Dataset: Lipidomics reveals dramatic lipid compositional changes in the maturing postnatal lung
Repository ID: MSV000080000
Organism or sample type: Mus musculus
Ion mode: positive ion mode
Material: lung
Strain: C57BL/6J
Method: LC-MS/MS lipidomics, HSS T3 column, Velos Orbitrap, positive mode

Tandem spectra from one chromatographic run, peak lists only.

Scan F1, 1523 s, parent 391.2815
148.932;1000|279.053;893|112.990;382|166.954;240
261.003;209|374.226;107|373.318;96|251.046;55
331.168;40|346.242;36|247.072;22

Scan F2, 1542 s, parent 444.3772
429.168;1000|426.271;519|427.364;312|381.248;268
399.306;199|401.095;160|384.315;150|341.002;143
386.165;131|397.278;130|373.884;126|387.146;122
385.277;109|383.220;109|371.307;95|388.411;86
241.185;85|303.184;77|229.171;64|215.121;64
291.211;63|311.281;60|416.314;52|273.152;51
264.251;49|328.252;48|123.142;47|298.262;47

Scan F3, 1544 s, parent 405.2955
405.301;1000|387.274;685|331.242;455|211.183;198
361.045;182|293.331;168|363.281;145|388.247;143
295.281;130|345.163;129|342.273;110|313.164;105
195.042;94|349.002;78|347.136;77|261.180;74
321.222;68|324.077;64|209.044;62|275.024;62
252.105;61|149.055;59|306.250;57|208.245;56
320.117;54|291.093;49|384.435;47|359.193;46

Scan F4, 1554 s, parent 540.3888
522.329;1000|183.997;112|523.213;111|185.021;57
520.383;37|186.057;37

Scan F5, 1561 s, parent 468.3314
296.321;1000|468.332;591|294.314;564|450.322;543
314.331;540|295.317;337|312.324;217|394.296;201
313.327;159|448.314;32|393.295;29|392.288;26

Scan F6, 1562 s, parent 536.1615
299.060;1000|281.049;491|149.044;453|415.034;357
344.974;257|167.054;196|359.026;165|184.072;101
223.062;88|221.083;86|104.106;70|239.093;70
341.015;53|225.041;43|264.136;38|129.101;36
326.963;23|355.071;21

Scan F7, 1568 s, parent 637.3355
353.186;1000|581.282;865|637.339;772|525.219;242
165.030;150|297.123;133|581.202;105|241.061;78
525.155;62|393.084;44|104.107;34|229.097;26
337.022;21|239.082;20

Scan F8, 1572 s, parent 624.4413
431.353;1000|607.401;538|606.602;263|564.356;175
565.298;145|579.553;131|563.259;98|566.410;85
581.034;82|521.383;55|526.522;52|483.426;51
543.589;47|291.142;46|297.115;44|369.135;42
282.144;42|605.848;41|546.361;41|539.551;40
561.462;37|501.261;35|548.231;33|567.304;33
288.247;33|550.638;33|485.220;31|589.469;31

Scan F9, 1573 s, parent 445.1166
176.991;1000|360.026;474|359.027;154|342.018;137
149.045;131|120.967;96|386.339;91|167.056;72
335.149;68|158.838;64|177.993;63|213.992;63
209.178;61|276.280;55

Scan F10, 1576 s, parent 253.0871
235.167;1000|196.120;712|236.127;393|138.057;281
211.022;228|178.116;194|195.116;111|193.123;83
194.210;62|217.171;49|138.898;35|169.107;33
154.108;30|207.221;29|156.151;25|142.026;24
151.174;23|112.003;23|141.016;22

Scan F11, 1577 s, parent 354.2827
103.061;1000|175.063;684|337.210;342|336.389;77
239.247;35|267.035;30

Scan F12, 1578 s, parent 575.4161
387.305;1000|517.370;950|499.350;282|557.411;72
388.016;69|515.400;68|516.544;67|533.288;31
539.352;31|558.266;27|518.363;27

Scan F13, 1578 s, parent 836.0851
184.072;1000|310.990;86|336.863;66|562.945;65
628.881;65|302.041;65|449.235;63|272.994;63
794.776;63|120.919;61|264.966;56|90.959;52

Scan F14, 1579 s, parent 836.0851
818.940;1000|819.590;66|817.668;62|775.308;40
793.068;38|776.511;37|800.647;36|751.428;34
359.079;30|784.572;29|355.165;28|777.513;28
743.586;27|744.769;27|820.393;26|528.143;24
356.083;23|765.440;20

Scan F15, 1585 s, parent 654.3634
637.323;1000|636.337;200|551.338;69|593.410;69
594.242;63|611.235;48|595.203;48|609.199;39
596.396;37|591.292;36|372.155;34|578.399;33
573.454;31|624.114;29|523.387;28|452.346;26
253.199;26|638.200;25|569.218;23|572.377;22
461.440;22|311.351;20|464.247;20

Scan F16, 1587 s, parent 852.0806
834.930;1000|184.081;234|833.733;205|667.544;141
749.338;117|792.747;102|666.916;88|767.434;82
467.823;72|711.564;71|790.533;62|649.589;60
843.567;59|821.992;57|731.401;53|808.587;52
832.705;50|793.566;46|654.450;46|791.466;45
704.628;44|498.388;42|573.534;42|511.508;41
637.438;40|800.811;37|665.298;37|641.537;36

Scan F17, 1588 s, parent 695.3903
637.379;1000|677.378;236|554.511;154|638.422;145
678.402;141|651.284;82|635.206;73|593.302;68
665.759;48|610.190;46|636.384;43|502.470;39
592.349;38|585.703;32|532.154;32|391.364;31
571.240;29|438.057;29|553.462;29|654.429;26
583.775;25|184.022;24|578.435;24|598.610;22

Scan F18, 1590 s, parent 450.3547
296.321;1000|294.313;443|295.318;296|450.361;162
155.009;98|432.272;90|287.964;77|95.862;71
407.339;65|128.018;59

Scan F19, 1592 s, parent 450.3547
433.273;1000|405.365;663|391.294;625|432.377;590
390.380;306|407.294;254|296.300;169|295.276;168
341.356;137|389.451;136|420.774;126|393.207;120
415.272;113|434.112;109|387.283;106|307.173;103
392.395;79|123.047;75|404.216;71|255.189;64
378.214;57|347.181;56|257.199;55|124.074;55
357.155;55|206.933;54|370.322;53|288.302;52

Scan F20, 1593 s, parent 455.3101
455.308;1000|128.953;45|395.312;38|437.200;20
396.313;19|388.932;16|175.094;15|325.948;15
309.159;15|128.874;14|251.996;13|290.229;13
368.778;13|171.787;13

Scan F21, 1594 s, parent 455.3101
437.309;1000|395.316;416|396.358;291|438.329;185
410.292;128|419.316;110|311.278;101|353.421;97
293.186;83|427.215;77|341.349;73|297.302;72
446.960;68|423.939;65|217.119;62|397.294;59
397.897;58|199.176;56|171.144;53|380.256;50
377.323;50|399.119;50|237.217;49|383.158;48
209.120;46|391.126;46|412.381;45|420.291;44

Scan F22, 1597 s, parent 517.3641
457.235;1000|459.278;805|432.176;773|499.378;772
387.387;431|500.348;354|475.286;299|458.226;255
415.150;147|460.153;144|435.065;143|434.417;137
474.124;130|441.457;127|487.096;120|473.253;112
417.286;100|388.266;100|440.241;96|433.182;91
261.050;77|348.203;74|137.042;68|461.415;67
255.265;61|327.275;59|373.060;58|235.029;56

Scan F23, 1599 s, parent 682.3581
637.275;1000|673.561;354|664.514;110|356.235;81
378.020;60|624.449;60|665.375;50|385.326;42
546.644;42|579.222;41|651.476;40|318.026;36
539.396;33|626.072;31|398.209;30|629.489;29
638.284;28|619.620;27|597.067;24|623.200;23
537.292;22|221.071;22|517.535;21

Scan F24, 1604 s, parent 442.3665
424.288;1000|383.262;856|425.361;641|382.259;290
384.198;261|397.366;169|281.308;120|311.206;101
283.239;75|364.259;73|410.726;57|386.324;53
379.304;50|406.836;49|270.987;48|426.746;48
256.171;48|413.383;46|361.113;42|282.204;40
93.019;35|293.127;34|252.151;33|239.191;32
321.285;31|324.216;30|265.042;30|301.764;29

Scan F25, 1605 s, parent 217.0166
158.021;1000|199.104;550|157.186;453|155.099;384
173.148;354|189.135;142|174.088;119|119.024;101
160.052;79|184.978;70|129.027;63|111.125;57
115.075;55|172.155;51|147.142;34|132.110;33
133.109;31|158.963;26|174.847;25|176.010;21

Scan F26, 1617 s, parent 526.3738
508.370;1000|509.415;121|183.999;117|185.079;78
385.352;58|506.327;38|186.067;36|465.293;28
466.178;23

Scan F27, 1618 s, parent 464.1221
447.123;1000|446.282;821|445.439;305|419.343;285
404.246;185|405.286;134|421.477;130|401.122;90
408.095;76|407.200;73|422.507;73|390.131;69
448.145;64|365.422;63|420.222;59|336.124;54
371.296;51|141.095;43|310.297;42|418.723;42
416.436;41|374.716;41|428.249;37|296.296;37
437.123;33|281.044;32|391.207;32|393.254;31

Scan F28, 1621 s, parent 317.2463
285.166;1000|267.154;334|257.145;151|201.062;112
243.150;102|175.150;81|221.101;77|161.063;74
189.180;70|299.156;70|235.099;69|233.064;64
247.213;61|135.111;59|206.998;58|149.114;56
195.154;53|203.148;50|261.120;49|215.094;43
275.104;40|187.024;40|209.055;39|181.143;35
229.116;33|121.015;29|147.193;26|197.040;26

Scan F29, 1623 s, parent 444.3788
311.316;1000|426.266;822|427.318;801|429.029;797
384.261;542|381.191;202|400.898;183|399.665;183
385.222;181|386.186;152|414.348;144|417.739;116
100.136;100|295.113;94|298.195;82|296.330;81
193.073;80|181.206;74|388.170;72|337.276;72
321.194;67|205.125;65|402.969;65|316.275;60
342.277;58|293.346;58|402.125;55|312.361;52

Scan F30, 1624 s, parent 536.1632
299.060;1000|281.049;501|149.044;447|415.035;393
104.107;289|344.974;237|167.054;177|359.026;154
223.062;88|221.083;81|184.072;75|239.094;60
341.016;58|264.136;32|225.041;28|129.102;26

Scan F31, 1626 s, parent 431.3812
98.984;1000|361.024;475|312.296;264|208.952;234
343.014;189|149.044;123|210.949;115|311.293;114
359.025;87|360.027;57|151.040;55|167.053;50
341.016;28|371.223;24|326.986;21|344.998;21

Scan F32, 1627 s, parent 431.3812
244.055;1000|342.942;644|228.136;489|320.828;353
318.864;219|312.206;167|173.066;148|227.121;136
413.218;124|343.947;109|340.876;108|209.138;106
163.044;105|193.065;99|198.192;98|311.274;95
341.973;92|386.299;89|226.131;78|181.068;67
371.288;65|211.099;51|237.028;51|175.032;47
191.119;47|149.068;39|414.317;37|228.990;35

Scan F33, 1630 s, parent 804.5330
183.983;1000|772.464;754|773.452;144|786.355;138
745.245;70|619.526;62|548.208;39|761.239;36
787.057;36|701.449;36|774.337;35|478.371;34
760.484;31|496.290;29|747.401;24|769.532;24
731.360;23|787.677;23|589.524;22|743.188;21
386.200;21|714.622;21|662.309;21|777.600;21
663.581;20|702.356;20

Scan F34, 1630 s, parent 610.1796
355.068;1000|285.008;414|299.060;289|221.083;284
239.093;185|149.044;179|281.049;123|418.993;116
415.034;101|400.982;96|167.054;77|344.973;76
225.041;33

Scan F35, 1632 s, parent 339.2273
321.282;1000|322.335;307|279.139;217|303.359;160
247.259;156|283.147;143|265.219;130|109.129;106
282.329;102|294.330;96|165.134;90|281.077;77
293.284;74|329.958;73|209.088;59|177.133;56
205.145;51|280.065;47|195.036;47|239.124;43
273.254;42|261.310;41|297.056;39|266.290;38
141.129;36|199.127;35|207.249;33|305.232;33

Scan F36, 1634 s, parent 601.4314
413.291;1000|543.258;865|525.442;220|583.400;126
584.469;85|541.300;49|528.388;41|559.225;36
516.189;29|527.562;27|565.488;27|267.173;25
454.415;25|571.210;24|383.213;22|519.519;21
483.387;20

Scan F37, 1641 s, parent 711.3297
693.545;1000|667.142;581|582.333;573|653.325;405
676.523;360|675.429;340|563.301;338|623.318;320
608.346;309|576.626;292|575.457;257|651.054;251
514.444;248|696.069;234|577.565;232|503.370;209
668.049;208|677.443;197|635.309;192|648.654;188
601.211;151|417.273;150|669.274;140|375.800;135
529.628;133|590.204;131|643.469;128|476.546;122

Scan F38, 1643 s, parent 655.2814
599.219;1000|543.156;540|655.282;446|542.158;160
598.219;142|411.060;88|331.091;74|330.098;69
410.064;55|329.095;45|487.093;42|99.026;33
409.061;27|541.154;26|101.022;24|387.156;20

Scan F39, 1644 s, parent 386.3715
341.214;1000|368.286;577|369.257;424|281.175;163
297.115;107|327.198;101|354.378;96|344.956;93
323.159;92|304.264;82|329.189;75|286.256;68
229.263;62|342.018;60|324.267;58|238.102;58
130.048;57|313.136;53|359.808;52|268.100;52
122.943;51|350.419;46|271.256;45|121.152;45
305.272;45|234.198;44|343.028;42|227.243;42

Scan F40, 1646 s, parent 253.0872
235.184;1000|196.190;631|236.189;397|138.074;289
210.786;282|178.128;167|193.214;78|217.159;64
195.061;58|207.220;41|139.046;35|221.243;33
180.096;33|165.202;28|168.943;27|154.139;25
179.217;22|226.200;21|183.033;21|140.171;20

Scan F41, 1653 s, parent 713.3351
653.382;1000|655.457;648|695.493;485|703.861;156
377.066;147|646.171;137|441.420;130|651.714;124
669.209;114|527.446;113|696.472;113|566.370;109
586.144;106|466.552;103|579.458;101|523.283;98
670.726;95|312.245;94|600.724;94|693.307;92
702.984;91|628.171;89|621.169;87|524.252;86
654.515;70|516.829;68|583.355;68|269.220;68

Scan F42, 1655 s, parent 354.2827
103.022;1000|175.059;607|337.181;282|336.186;66
266.931;23|295.089;20

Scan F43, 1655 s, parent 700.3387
599.218;1000|655.281;835|543.154;309|598.219;209
184.072;113|542.156;110|506.488;62|654.274;61
597.216;37|486.119;36|411.059;33|477.577;31
479.709;29|265.277;28|389.364;27|106.977;27
252.230;26|346.871;26|133.970;24|403.321;23

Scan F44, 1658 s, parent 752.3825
100.112;1000|184.072;102|484.129;21|369.185;21
752.393;21

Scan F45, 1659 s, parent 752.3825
653.418;1000|734.532;592|735.512;437|611.598;362
710.234;241|369.441;208|649.187;206|717.390;203
692.371;192|711.312;182|694.391;145|718.710;138
693.570;124|184.053;119|496.244;113|707.488;112
441.436;108|716.449;105|483.415;98|668.252;98
670.097;97|621.360;95|743.009;94|656.599;89
667.623;84|660.495;83|364.025;82|497.446;80

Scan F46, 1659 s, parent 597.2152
541.154;1000|597.217;782|329.095;281|409.061;238
485.092;143|99.026;124|352.999;93|273.033;41
147.116;37|255.023;35

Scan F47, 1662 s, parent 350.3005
332.210;1000|333.177;608|269.051;231|307.204;226
99.139;214|308.221;198|293.209;191|290.144;182
291.078;181|305.233;171|111.013;171|314.238;156
220.187;140|156.166;134|266.138;127|264.949;126
193.112;116|154.038;114|171.056;110|316.109;109
181.184;99|299.080;98|276.293;97|85.092;96
251.208;91|233.038;90|278.271;83|232.109;81

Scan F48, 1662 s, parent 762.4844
277.178;1000|137.059;404|249.183;228|184.072;228
231.173;174|589.442;132|320.220;83|203.178;78
111.043;64|313.271;50|295.189;39|621.471;34
179.106;32|149.095;30|221.188;30|109.100;29
282.276;25|137.132;25|135.116;24|213.163;24
351.213;23|175.111;22|95.085;22|161.096;21
123.116;21|163.111;21|147.116;20

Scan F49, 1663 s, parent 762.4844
621.443;1000|730.438;383|589.443;169|622.126;48
729.772;38|744.610;30|699.621;26

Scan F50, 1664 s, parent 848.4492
830.544;1000|196.188;511|816.688;370|183.930;363
831.510;346|730.581;345|707.612;324|653.566;305
788.620;295|791.283;293|523.061;254|761.464;217
663.412;203|485.121;201|840.155;192|789.449;185
486.488;164|625.258;160|672.624;156|804.073;151
763.295;147|750.550;144|826.851;135|760.213;135
798.441;131|547.349;130|742.613;127|817.694;115

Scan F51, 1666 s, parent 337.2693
319.176;1000|277.133;472|263.198;381|245.184;354
320.141;256|301.340;233|279.178;205|278.091;165
109.111;134|265.218;123|295.296;103|207.124;86
296.183;82|293.148;79|281.219;76|267.250;73
249.109;71|310.265;64|213.035;62|133.016;54
235.182;54|223.099;53|132.048;49|161.197;47
185.144;44|113.029;42|153.093;42|225.060;42
